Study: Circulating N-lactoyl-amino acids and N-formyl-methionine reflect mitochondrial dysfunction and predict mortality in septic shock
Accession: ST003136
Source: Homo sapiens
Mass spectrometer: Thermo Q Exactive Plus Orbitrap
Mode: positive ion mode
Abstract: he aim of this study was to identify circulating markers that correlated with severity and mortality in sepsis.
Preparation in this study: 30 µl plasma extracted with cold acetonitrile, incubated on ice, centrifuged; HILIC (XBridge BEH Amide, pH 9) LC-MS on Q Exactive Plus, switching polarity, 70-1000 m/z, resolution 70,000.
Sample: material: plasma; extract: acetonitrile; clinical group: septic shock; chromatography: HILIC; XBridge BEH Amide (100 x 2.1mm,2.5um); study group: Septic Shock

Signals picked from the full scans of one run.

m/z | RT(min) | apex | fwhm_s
303.095 | 2.96 | 4.9e4 | 12
387.165 | 2.98 | 8.4e5 | 20
86.060 | 2.98 | 4.1e5 | 11
248.059 | 2.98 | 2.4e5 | 13
215.070 | 2.98 | 1.9e5 | 10
206.118 | 2.98 | 1.8e5 | 12
351.144 | 2.98 | 1.7e5 | 16
270.041 | 2.98 | 9.7e4 | 13
386.124 | 2.98 | 9.4e4 | 30
211.133 | 2.98 | 9.3e4 | 20
210.114 | 2.98 | 8.1e4 | 10
221.117 | 2.98 | 7.4e4 | 18
141.139 | 2.98 | 6.0e4 | 8
217.122 | 2.98 | 4.8e4 | 16
315.087 | 2.98 | 4.7e4 | 24
214.073 | 2.98 | 4.4e4 | 8
369.154 | 3.00 | 9.0e5 | 32
112.051 | 3.00 | 6.6e5 | 12
425.121 | 3.00 | 4.8e5 | 15
479.229 | 3.00 | 2.7e5 | 25
195.076 | 3.00 | 2.6e5 | 16
281.147 | 3.00 | 2.4e5 | 13
359.124 | 3.00 | 2.2e5 | 30
259.165 | 3.00 | 1.9e5 | 18
125.071 | 3.00 | 1.7e5 | 31
162.058 | 3.00 | 1.4e5 | 24
197.084 | 3.00 | 1.3e5 | 11
123.044 | 3.00 | 1.2e5 | 17
405.195 | 3.00 | 1.1e5 | 18
119.069 | 3.00 | 7.6e4 | 19
430.161 | 3.00 | 6.4e4 | 30
135.092 | 3.00 | 6.2e4 | 13
583.255 | 3.02 | 1.0e6 | 23
283.104 | 3.02 | 1.0e6 | 12
324.059 | 3.02 | 8.0e5 | 12
246.108 | 3.02 | 7.2e5 | 11
122.081 | 3.02 | 7.0e5 | 27
321.059 | 3.02 | 5.4e5 | 12
341.157 | 3.02 | 2.8e5 | 11
120.044 | 3.02 | 2.7e5 | 16
